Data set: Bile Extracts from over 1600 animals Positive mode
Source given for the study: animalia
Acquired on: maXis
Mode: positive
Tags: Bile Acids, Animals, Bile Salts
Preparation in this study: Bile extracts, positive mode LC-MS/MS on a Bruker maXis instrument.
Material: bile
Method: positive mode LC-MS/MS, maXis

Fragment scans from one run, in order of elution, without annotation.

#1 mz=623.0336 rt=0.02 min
289.945 : 72, 290.927 : 56, 331.952 : 127, 333.951 : 47, 351.960 : 77, 393.972 : 240, 413.978 : 176, 415.971 : 154, 455.987 : 216, 457.979 : 59, 475.996 : 235, 477.989 : 424, 478.988 : 59, 540.005 : 990, 541.009 : 109, 558.017 : 329, 559.018 : 46, 623.034 : 1000

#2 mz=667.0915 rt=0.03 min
475.953 : 32, 476.006 : 39, 477.984 : 44, 540.000 : 103, 557.970 : 31, 622.029 : 1000, 623.033 : 244, 624.026 : 57

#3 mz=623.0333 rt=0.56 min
287.943 : 50, 289.941 : 75, 331.956 : 140, 351.958 : 64, 373.961 : 50, 393.970 : 252, 395.965 : 52, 413.979 : 168, 415.970 : 150, 455.990 : 203, 457.986 : 69, 475.994 : 268, 477.987 : 436, 540.006 : 1000, 541.006 : 121, 558.018 : 356, 559.025 : 51, 623.033 : 986

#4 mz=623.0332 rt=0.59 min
289.942 : 75, 290.925 : 62, 329.961 : 59, 331.953 : 143, 351.958 : 94, 353.954 : 65, 393.971 : 239, 413.977 : 162, 415.974 : 184, 455.988 : 237, 457.989 : 78, 475.993 : 273, 477.989 : 493, 478.985 : 58, 540.007 : 1000, 541.008 : 145, 558.017 : 399, 623.033 : 961

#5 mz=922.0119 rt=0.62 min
175.122 : 49, 248.096 : 48, 283.142 : 43, 291.035 : 46, 291.067 : 91, 299.024 : 42, 301.157 : 41, 474.221 : 41, 756.183 : 40, 922.018 : 1000

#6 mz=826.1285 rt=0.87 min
132.081 : 85, 159.088 : 55, 188.072 : 448, 189.075 : 215, 203.023 : 52, 205.089 : 112, 207.008 : 59, 298.147 : 62, 425.509 : 62, 621.916 : 110, 622.030 : 1000, 623.030 : 191, 624.030 : 76, 644.009 : 126, 707.193 : 54

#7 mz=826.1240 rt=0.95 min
188.027 : 30, 188.070 : 583, 189.082 : 47, 205.096 : 137, 539.994 : 39, 621.889 : 51, 622.030 : 1000, 623.029 : 123

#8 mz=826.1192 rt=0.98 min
159.090 : 30, 188.071 : 590, 189.053 : 35, 189.076 : 127, 205.096 : 100, 413.980 : 31, 540.007 : 44, 558.011 : 36, 621.827 : 33, 621.899 : 47, 622.035 : 1000, 623.042 : 127

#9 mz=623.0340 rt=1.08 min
287.947 : 58, 289.941 : 53, 331.954 : 127, 351.960 : 74, 353.954 : 68, 393.970 : 232, 413.979 : 131, 415.973 : 132, 455.988 : 159, 457.983 : 81, 475.992 : 197, 477.988 : 395, 478.983 : 62, 540.007 : 1000, 541.008 : 134, 558.017 : 355, 559.018 : 57, 623.033 : 868

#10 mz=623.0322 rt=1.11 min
289.945 : 80, 290.928 : 54, 329.956 : 59, 331.954 : 120, 333.949 : 49, 351.958 : 89, 373.965 : 51, 393.972 : 226, 413.975 : 139, 415.971 : 141, 455.989 : 187, 457.986 : 64, 475.995 : 192, 477.988 : 367, 540.006 : 1000, 541.008 : 134, 558.020 : 306, 623.033 : 841

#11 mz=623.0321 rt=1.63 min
287.950 : 48, 289.945 : 77, 290.931 : 49, 331.954 : 111, 351.957 : 81, 393.970 : 227, 395.965 : 50, 413.979 : 170, 415.972 : 161, 455.987 : 215, 457.986 : 78, 475.995 : 229, 477.989 : 378, 478.988 : 56, 540.007 : 1000, 541.013 : 121, 558.017 : 321, 623.031 : 882

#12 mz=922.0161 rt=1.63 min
622.008 : 43, 677.995 : 52, 804.591 : 47, 922.013 : 1000

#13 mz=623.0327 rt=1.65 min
125.992 : 49, 289.944 : 102, 290.929 : 62, 331.954 : 124, 351.958 : 118, 353.958 : 49, 393.972 : 216, 413.979 : 136, 415.974 : 141, 455.985 : 217, 457.983 : 71, 475.991 : 249, 477.991 : 374, 478.988 : 52, 540.007 : 1000, 541.009 : 145, 558.016 : 341, 623.032 : 848

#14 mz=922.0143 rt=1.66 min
299.980 : 48, 677.975 : 45, 789.982 : 48, 922.004 : 1000

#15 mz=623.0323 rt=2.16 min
287.946 : 49, 289.945 : 73, 331.951 : 125, 333.945 : 60, 351.959 : 96, 353.957 : 51, 373.971 : 57, 393.969 : 216, 413.973 : 137, 415.970 : 165, 455.986 : 174, 457.982 : 62, 475.995 : 229, 477.989 : 392, 540.007 : 1000, 541.010 : 119, 558.018 : 334, 623.031 : 952

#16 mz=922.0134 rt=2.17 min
300.920 : 47, 605.572 : 54, 789.984 : 47, 922.015 : 1000

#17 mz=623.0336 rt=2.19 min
269.936 : 56, 287.946 : 63, 289.945 : 83, 331.956 : 145, 351.960 : 92, 373.964 : 48, 393.970 : 232, 395.968 : 51, 413.976 : 149, 415.970 : 142, 455.987 : 185, 457.983 : 76, 475.996 : 272, 477.990 : 446, 540.006 : 1000, 541.011 : 129, 558.016 : 309, 623.032 : 835

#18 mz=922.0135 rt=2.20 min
301.156 : 42, 475.981 : 48, 557.996 : 42, 644.013 : 46, 789.976 : 50, 922.009 : 1000

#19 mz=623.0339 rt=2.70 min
287.945 : 58, 289.945 : 71, 290.926 : 56, 331.954 : 131, 351.960 : 89, 353.961 : 65, 393.972 : 217, 413.975 : 164, 415.972 : 150, 455.989 : 213, 457.980 : 70, 475.994 : 263, 477.987 : 393, 478.984 : 60, 540.008 : 1000, 541.005 : 110, 558.018 : 341, 623.032 : 859

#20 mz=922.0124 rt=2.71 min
138.048 : 40, 187.076 : 38, 226.014 : 66, 257.122 : 44, 301.075 : 313, 301.132 : 46, 302.072 : 50, 303.064 : 51, 922.020 : 1000

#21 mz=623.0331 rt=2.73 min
125.992 : 66, 269.937 : 70, 289.941 : 65, 331.953 : 147, 349.970 : 59, 351.961 : 105, 393.969 : 273, 413.974 : 153, 415.975 : 120, 455.989 : 220, 457.982 : 67, 475.993 : 235, 477.990 : 412, 478.981 : 61, 540.007 : 1000, 541.008 : 123, 558.018 : 344, 623.031 : 866

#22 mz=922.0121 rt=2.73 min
216.148 : 47, 226.032 : 72, 301.028 : 64, 301.080 : 285, 302.083 : 49, 303.079 : 84, 638.162 : 50, 671.250 : 46, 672.403 : 53, 691.235 : 54, 759.188 : 49, 790.012 : 70, 804.818 : 46, 806.492 : 52, 920.396 : 52, 922.015 : 1000

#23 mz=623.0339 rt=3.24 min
289.943 : 93, 331.953 : 136, 333.951 : 59, 351.958 : 101, 352.939 : 47, 353.958 : 53, 373.964 : 58, 393.969 : 269, 413.977 : 176, 415.973 : 126, 455.987 : 204, 457.986 : 70, 475.993 : 232, 477.990 : 398, 540.005 : 1000, 541.010 : 132, 558.018 : 359, 623.033 : 935

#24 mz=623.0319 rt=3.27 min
245.940 : 55, 269.938 : 59, 289.944 : 114, 331.954 : 152, 351.962 : 99, 353.960 : 68, 393.971 : 260, 413.980 : 173, 415.975 : 134, 455.987 : 201, 457.981 : 69, 475.991 : 216, 477.989 : 433, 478.992 : 60, 540.007 : 1000, 541.011 : 133, 558.017 : 374, 623.032 : 847

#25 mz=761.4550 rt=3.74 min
120.081 : 240, 129.103 : 66, 147.113 : 135, 260.198 : 329, 261.123 : 396, 262.133 : 88, 276.135 : 238, 304.161 : 104, 332.156 : 542, 333.164 : 105, 389.182 : 1000, 390.183 : 207, 430.295 : 85, 474.275 : 83, 501.335 : 125, 502.265 : 161, 503.274 : 62, 761.458 : 553

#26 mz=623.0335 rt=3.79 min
287.951 : 71, 289.945 : 89, 290.930 : 60, 331.954 : 154, 351.962 : 113, 373.965 : 61, 393.973 : 258, 413.978 : 163, 415.969 : 161, 455.986 : 220, 457.984 : 59, 475.997 : 274, 477.991 : 378, 539.897 : 59, 540.007 : 1000, 541.012 : 140, 558.018 : 354, 623.031 : 838

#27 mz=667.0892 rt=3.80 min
114.062 : 32, 135.083 : 35, 226.166 : 33, 256.132 : 41, 351.954 : 38, 393.935 : 42, 422.041 : 41, 432.027 : 33, 477.981 : 42, 491.099 : 36, 539.988 : 43, 621.810 : 35, 621.919 : 75, 622.031 : 1000, 622.847 : 44, 622.976 : 115, 623.031 : 166, 624.035 : 53

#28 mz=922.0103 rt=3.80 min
135.004 : 50, 189.088 : 48, 240.125 : 54, 246.059 : 49, 323.151 : 54, 429.192 : 48, 543.170 : 52, 922.017 : 1000

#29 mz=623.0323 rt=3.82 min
287.945 : 50, 289.947 : 86, 291.938 : 53, 331.953 : 154, 351.964 : 101, 393.972 : 232, 395.967 : 52, 413.975 : 166, 415.969 : 167, 455.987 : 211, 457.983 : 70, 475.994 : 236, 477.989 : 396, 478.981 : 47, 540.005 : 1000, 541.009 : 128, 558.021 : 337, 623.033 : 843

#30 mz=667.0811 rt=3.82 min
114.060 : 62, 143.037 : 31, 177.012 : 30, 252.954 : 31, 253.121 : 31, 346.140 : 31, 366.923 : 35, 421.151 : 31, 455.986 : 36, 477.984 : 43, 504.760 : 34, 540.007 : 124, 621.926 : 94, 622.029 : 1000, 622.948 : 31, 623.021 : 133

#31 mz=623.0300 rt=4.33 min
289.943 : 77, 331.953 : 143, 333.949 : 51, 351.959 : 97, 353.959 : 56, 373.963 : 52, 393.970 : 228, 395.971 : 51, 413.978 : 157, 415.972 : 153, 455.992 : 201, 457.980 : 71, 475.995 : 243, 477.990 : 428, 540.007 : 1000, 541.008 : 164, 558.016 : 371, 623.031 : 991

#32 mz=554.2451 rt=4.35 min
110.074 : 21, 148.003 : 39, 395.260 : 29, 413.266 : 36, 484.252 : 40, 485.252 : 24, 500.222 : 48, 501.199 : 37, 502.267 : 40, 518.222 : 66, 519.243 : 26, 520.274 : 22, 536.224 : 192, 537.161 : 25, 537.240 : 68, 538.269 : 35, 538.297 : 41, 554.247 : 1000

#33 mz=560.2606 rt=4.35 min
119.086 : 13, 164.049 : 13, 195.123 : 13, 198.170 : 12, 311.171 : 12, 337.257 : 36, 402.233 : 13, 487.244 : 13, 506.254 : 16, 507.228 : 15, 508.223 : 16, 524.245 : 25, 527.252 : 13, 536.228 : 13, 554.200 : 27, 554.245 : 17, 558.239 : 24, 560.262 : 1000

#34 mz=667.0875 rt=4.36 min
110.074 : 31, 227.143 : 30, 475.983 : 40, 484.250 : 33, 540.009 : 109, 554.242 : 57, 560.259 : 43, 621.878 : 52, 622.027 : 1000, 623.032 : 208

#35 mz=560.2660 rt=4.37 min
163.041 : 19, 172.022 : 20, 175.117 : 27, 180.102 : 18, 270.036 : 25, 344.165 : 19, 412.126 : 24, 500.278 : 21, 524.229 : 19, 534.240 : 21, 542.238 : 41, 544.290 : 19, 558.172 : 19, 560.264 : 1000

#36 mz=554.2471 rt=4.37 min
110.096 : 51, 120.085 : 57, 141.110 : 47, 148.002 : 68, 187.113 : 77, 254.120 : 75, 265.183 : 48, 297.162 : 50, 395.243 : 96, 484.254 : 55, 502.271 : 91, 519.325 : 54, 520.288 : 76, 521.259 : 55, 536.150 : 58, 536.230 : 109, 537.246 : 49, 554.248 : 1000

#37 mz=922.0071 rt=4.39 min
183.067 : 53, 229.109 : 64, 361.151 : 53, 405.233 : 60, 554.239 : 89, 555.231 : 68, 560.260 : 121, 561.286 : 61, 672.283 : 59, 736.011 : 66, 922.007 : 1000

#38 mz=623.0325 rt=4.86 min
289.944 : 83, 290.931 : 62, 331.955 : 160, 351.958 : 87, 393.969 : 239, 395.970 : 63, 411.988 : 54, 413.984 : 144, 415.968 : 147, 455.986 : 196, 457.987 : 69, 475.996 : 253, 477.994 : 435, 478.987 : 58, 540.006 : 1000, 541.010 : 120, 558.019 : 333, 623.032 : 948

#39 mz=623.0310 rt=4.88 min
269.940 : 68, 289.942 : 100, 329.961 : 62, 331.952 : 115, 351.964 : 89, 353.954 : 66, 393.968 : 219, 395.967 : 59, 413.977 : 161, 415.969 : 160, 455.989 : 227, 457.986 : 76, 475.995 : 247, 477.990 : 339, 540.007 : 1000, 541.008 : 120, 558.020 : 388, 623.033 : 899

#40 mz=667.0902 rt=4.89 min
117.067 : 33, 197.089 : 34, 351.194 : 33, 351.973 : 43, 389.230 : 38, 393.971 : 41, 406.184 : 31, 472.221 : 33, 477.993 : 38, 522.252 : 31, 539.996 : 106, 558.051 : 32, 621.901 : 71, 621.949 : 182, 622.027 : 1000, 622.991 : 89, 623.036 : 195, 664.416 : 33

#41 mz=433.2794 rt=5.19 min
97.102 : 53, 107.077 : 51, 110.076 : 86, 125.094 : 101, 130.088 : 123, 131.097 : 108, 135.113 : 78, 137.008 : 52, 137.045 : 1000, 138.053 : 80, 168.090 : 62, 195.079 : 91, 258.135 : 54, 357.153 : 53, 375.169 : 57, 399.222 : 53, 431.236 : 168, 431.334 : 76

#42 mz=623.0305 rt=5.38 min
289.943 : 99, 290.930 : 74, 329.957 : 70, 331.958 : 126, 333.948 : 53, 351.959 : 71, 393.971 : 253, 413.978 : 162, 415.975 : 157, 455.987 : 214, 457.979 : 60, 475.992 : 233, 477.988 : 360, 478.982 : 54, 540.006 : 1000, 541.010 : 120, 558.017 : 327, 623.030 : 917

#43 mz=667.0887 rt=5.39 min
149.130 : 30, 244.016 : 32, 293.139 : 33, 331.089 : 37, 357.199 : 37, 365.282 : 30, 431.214 : 43, 437.188 : 78, 438.191 : 47, 477.988 : 55, 540.011 : 102, 558.023 : 31, 622.028 : 1000, 623.028 : 164

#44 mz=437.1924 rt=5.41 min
95.052 : 26, 122.072 : 26, 131.092 : 30, 158.093 : 25, 160.095 : 26, 169.051 : 25, 184.073 : 33, 184.963 : 24, 200.153 : 26, 208.138 : 24, 258.107 : 29, 286.176 : 26, 293.103 : 28, 303.124 : 39, 306.183 : 26, 378.180 : 32, 403.216 : 29, 437.193 : 1000

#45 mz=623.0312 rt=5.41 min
125.991 : 58, 287.945 : 56, 289.940 : 50, 291.942 : 51, 329.955 : 67, 331.954 : 100, 351.958 : 91, 373.964 : 55, 393.972 : 200, 413.973 : 145, 415.970 : 137, 455.988 : 139, 475.995 : 246, 477.986 : 445, 540.005 : 1000, 541.010 : 108, 558.014 : 349, 623.031 : 892

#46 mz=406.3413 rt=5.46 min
119.095 : 51, 130.069 : 48, 139.073 : 69, 162.095 : 48, 184.071 : 65, 235.161 : 51, 268.300 : 83, 333.320 : 1000, 334.328 : 256, 335.348 : 56, 345.321 : 176, 360.250 : 100, 360.333 : 470, 361.343 : 167, 362.349 : 173, 365.286 : 48, 404.266 : 53, 406.339 : 557

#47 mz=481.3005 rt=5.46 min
104.111 : 102, 145.100 : 78, 145.121 : 61, 147.098 : 64, 163.108 : 88, 171.110 : 86, 184.075 : 1000, 187.151 : 78, 213.168 : 79, 217.070 : 60, 231.167 : 69, 253.200 : 112, 254.102 : 78, 255.206 : 93, 257.233 : 64, 285.097 : 67, 365.310 : 115, 383.332 : 96

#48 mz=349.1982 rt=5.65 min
95.085 : 58, 107.078 : 71, 126.051 : 55, 131.088 : 113, 148.081 : 55, 161.098 : 58, 184.075 : 190, 185.107 : 59, 185.136 : 62, 238.982 : 64, 291.088 : 59, 316.209 : 60, 349.196 : 1000

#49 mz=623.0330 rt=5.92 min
287.950 : 84, 289.941 : 83, 291.940 : 80, 331.954 : 118, 333.948 : 65, 351.959 : 118, 373.962 : 82, 393.972 : 290, 413.976 : 176, 415.972 : 195, 455.987 : 217, 457.982 : 71, 475.993 : 218, 477.988 : 500, 540.005 : 1000, 541.000 : 90, 558.018 : 371, 623.032 : 909

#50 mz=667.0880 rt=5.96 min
120.083 : 52, 171.124 : 37, 173.037 : 35, 184.074 : 137, 204.100 : 35, 366.232 : 62, 371.194 : 44, 373.965 : 47, 406.215 : 34, 477.993 : 40, 485.190 : 36, 540.003 : 78, 540.997 : 41, 603.353 : 36, 622.029 : 1000, 622.950 : 51, 623.028 : 173, 624.035 : 54

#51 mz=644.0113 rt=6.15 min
108.050 : 74, 134.058 : 69, 152.076 : 113, 180.081 : 63, 184.077 : 78, 188.095 : 475, 189.098 : 65, 206.103 : 168, 220.030 : 87, 220.045 : 119, 325.216 : 74, 340.292 : 83, 341.182 : 79, 341.302 : 1000, 342.307 : 327, 343.223 : 147, 344.227 : 162, 560.338 : 150

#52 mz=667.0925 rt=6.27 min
184.075 : 188, 189.095 : 44, 341.200 : 46, 343.219 : 214, 345.227 : 80, 346.209 : 60, 349.238 : 41, 367.223 : 117, 367.265 : 44, 368.249 : 130, 369.263 : 64, 477.989 : 44, 478.983 : 38, 539.978 : 52, 621.883 : 39, 622.031 : 1000, 623.018 : 120, 624.039 : 41

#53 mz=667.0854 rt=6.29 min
184.077 : 209, 277.205 : 54, 343.223 : 137, 344.226 : 104, 345.233 : 128, 346.233 : 75, 349.225 : 91, 367.224 : 190, 367.323 : 89, 368.255 : 234, 369.241 : 160, 413.979 : 81, 485.279 : 55, 539.941 : 54, 540.019 : 80, 622.035 : 1000, 623.025 : 214, 624.041 : 54

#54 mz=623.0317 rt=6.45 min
184.075 : 115, 269.940 : 51, 287.948 : 60, 289.944 : 99, 331.955 : 115, 333.951 : 58, 351.958 : 96, 353.958 : 54, 393.972 : 273, 413.979 : 154, 415.973 : 178, 455.988 : 210, 475.991 : 181, 477.991 : 346, 540.003 : 935, 541.010 : 101, 558.018 : 319, 623.034 : 1000

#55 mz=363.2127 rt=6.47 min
95.086 : 107, 126.020 : 390, 127.026 : 59, 130.052 : 55, 165.154 : 55, 184.063 : 56, 223.960 : 51, 363.212 : 1000

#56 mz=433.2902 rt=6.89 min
105.072 : 58, 150.069 : 61, 166.127 : 57, 341.144 : 118, 341.175 : 116, 351.268 : 52, 369.183 : 191, 369.234 : 1000, 370.244 : 219, 378.347 : 134, 383.214 : 68, 401.263 : 394, 402.343 : 301, 403.354 : 61, 405.304 : 53, 431.200 : 76, 433.286 : 447

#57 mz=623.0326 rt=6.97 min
184.074 : 88, 287.943 : 76, 289.946 : 85, 331.951 : 151, 347.201 : 99, 351.958 : 98, 373.958 : 81, 393.969 : 288, 413.981 : 98, 415.978 : 129, 455.986 : 234, 457.980 : 101, 475.990 : 204, 477.992 : 403, 540.007 : 935, 541.008 : 132, 558.015 : 322, 623.033 : 1000

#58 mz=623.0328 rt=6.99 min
247.932 : 71, 311.950 : 78, 329.955 : 99, 331.954 : 136, 347.199 : 112, 351.954 : 87, 353.957 : 83, 393.971 : 199, 413.977 : 156, 415.966 : 129, 455.982 : 153, 457.988 : 80, 475.991 : 207, 477.990 : 512, 540.007 : 899, 541.009 : 155, 558.018 : 315, 623.031 : 1000

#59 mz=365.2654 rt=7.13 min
107.083 : 53, 110.060 : 67, 110.101 : 59, 167.025 : 53, 171.049 : 62, 193.030 : 54, 227.063 : 56, 277.119 : 63, 291.202 : 60, 333.232 : 53, 344.334 : 57, 345.326 : 71, 361.179 : 55, 363.288 : 310, 363.358 : 56, 365.262 : 1000

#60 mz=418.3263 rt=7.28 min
102.057 : 149, 108.994 : 137, 121.105 : 175, 131.084 : 253, 132.101 : 306, 133.102 : 154, 143.083 : 188, 155.009 : 284, 166.081 : 151, 184.074 : 449, 194.157 : 142, 349.183 : 175, 349.222 : 192, 350.198 : 185, 355.218 : 144, 357.212 : 168, 387.244 : 1000, 416.298 : 151

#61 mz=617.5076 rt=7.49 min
121.104 : 97, 184.072 : 109, 248.986 : 84, 301.152 : 128, 301.213 : 1000, 302.209 : 280, 331.948 : 100, 339.247 : 118, 339.286 : 256, 342.247 : 86, 361.260 : 135, 393.972 : 131, 413.993 : 99, 455.990 : 96, 477.991 : 87, 540.006 : 428, 615.371 : 86, 615.427 : 204

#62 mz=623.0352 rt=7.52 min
289.945 : 89, 291.939 : 64, 311.959 : 55, 329.953 : 57, 331.953 : 111, 353.958 : 56, 393.963 : 160, 395.961 : 65, 413.973 : 131, 415.973 : 119, 455.981 : 190, 475.992 : 168, 477.987 : 309, 540.004 : 722, 541.012 : 99, 558.013 : 255, 559.022 : 51, 623.033 : 1000

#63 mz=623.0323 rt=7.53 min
269.937 : 59, 289.944 : 122, 292.922 : 66, 329.959 : 61, 331.954 : 112, 351.956 : 98, 393.967 : 212, 413.977 : 130, 415.972 : 179, 455.985 : 217, 457.986 : 64, 475.987 : 248, 477.987 : 497, 539.900 : 68, 540.005 : 1000, 541.004 : 171, 558.017 : 315, 623.031 : 908

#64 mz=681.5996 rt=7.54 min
184.071 : 30, 301.212 : 33, 339.285 : 500, 340.289 : 104, 363.286 : 73, 364.289 : 32, 365.303 : 1000, 366.303 : 242, 367.305 : 42, 401.243 : 30

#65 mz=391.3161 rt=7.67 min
119.087 : 38, 184.076 : 137, 185.085 : 41, 253.168 : 41, 332.256 : 40, 391.317 : 1000

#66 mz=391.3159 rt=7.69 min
98.969 : 57, 107.076 : 57, 121.061 : 49, 135.083 : 54, 149.028 : 62, 151.119 : 50, 165.084 : 64, 165.106 : 73, 177.126 : 102, 178.128 : 44, 182.164 : 51, 184.077 : 227, 209.155 : 127, 232.147 : 41, 252.160 : 49, 361.269 : 146, 362.270 : 65, 391.316 : 1000

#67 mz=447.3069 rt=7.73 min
117.069 : 49, 120.080 : 30, 147.111 : 31, 212.068 : 30, 223.156 : 29, 260.212 : 32, 285.225 : 41, 357.233 : 44, 383.244 : 48, 384.257 : 37, 385.263 : 42, 395.299 : 33, 400.264 : 31, 415.279 : 333, 416.287 : 135, 418.296 : 31, 447.306 : 1000

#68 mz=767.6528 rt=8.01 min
184.073 : 317, 367.316 : 1000, 368.253 : 33, 368.321 : 267, 423.341 : 65, 765.511 : 31

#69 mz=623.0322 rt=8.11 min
245.939 : 86, 248.987 : 71, 331.958 : 86, 351.953 : 80, 352.947 : 72, 393.972 : 208, 413.977 : 162, 415.964 : 169, 455.985 : 195, 475.991 : 175, 477.991 : 332, 540.002 : 1000, 541.012 : 113, 558.021 : 351, 620.461 : 78, 621.412 : 81, 621.461 : 71, 623.033 : 854

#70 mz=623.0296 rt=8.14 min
287.949 : 82, 290.930 : 92, 291.937 : 85, 331.950 : 110, 351.962 : 122, 353.962 : 91, 393.967 : 238, 413.976 : 252, 415.973 : 178, 455.989 : 238, 475.986 : 197, 477.992 : 401, 478.986 : 97, 540.006 : 946, 541.008 : 125, 557.972 : 113, 558.018 : 275, 623.033 : 1000

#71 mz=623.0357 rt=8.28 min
236.178 : 113, 248.977 : 90, 289.939 : 95, 290.931 : 92, 333.960 : 98, 393.967 : 196, 395.969 : 96, 413.977 : 193, 415.961 : 184, 455.990 : 172, 475.992 : 258, 477.931 : 107, 477.986 : 283, 540.006 : 929, 540.990 : 115, 541.020 : 122, 558.021 : 366, 623.036 : 1000

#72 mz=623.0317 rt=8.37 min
269.937 : 89, 289.944 : 133, 331.950 : 117, 333.947 : 109, 351.967 : 82, 353.958 : 77, 393.971 : 276, 413.980 : 164, 415.980 : 135, 455.976 : 236, 457.981 : 96, 475.991 : 374, 477.978 : 374, 539.922 : 105, 540.001 : 1000, 541.009 : 125, 558.007 : 266, 623.030 : 916

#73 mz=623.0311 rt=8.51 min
287.944 : 86, 289.944 : 162, 290.016 : 83, 331.948 : 176, 353.957 : 111, 373.952 : 87, 393.970 : 238, 413.968 : 142, 415.972 : 153, 455.984 : 210, 475.995 : 165, 477.986 : 309, 540.005 : 911, 541.009 : 138, 558.016 : 353, 559.010 : 86, 621.426 : 99, 623.033 : 1000

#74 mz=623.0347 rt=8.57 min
216.922 : 86, 245.936 : 87, 248.978 : 74, 290.937 : 92, 331.951 : 91, 373.968 : 81, 393.964 : 217, 413.978 : 213, 415.970 : 154, 455.978 : 109, 456.003 : 170, 475.984 : 178, 477.994 : 453, 540.009 : 687, 541.011 : 167, 558.026 : 342, 621.470 : 95, 623.036 : 1000
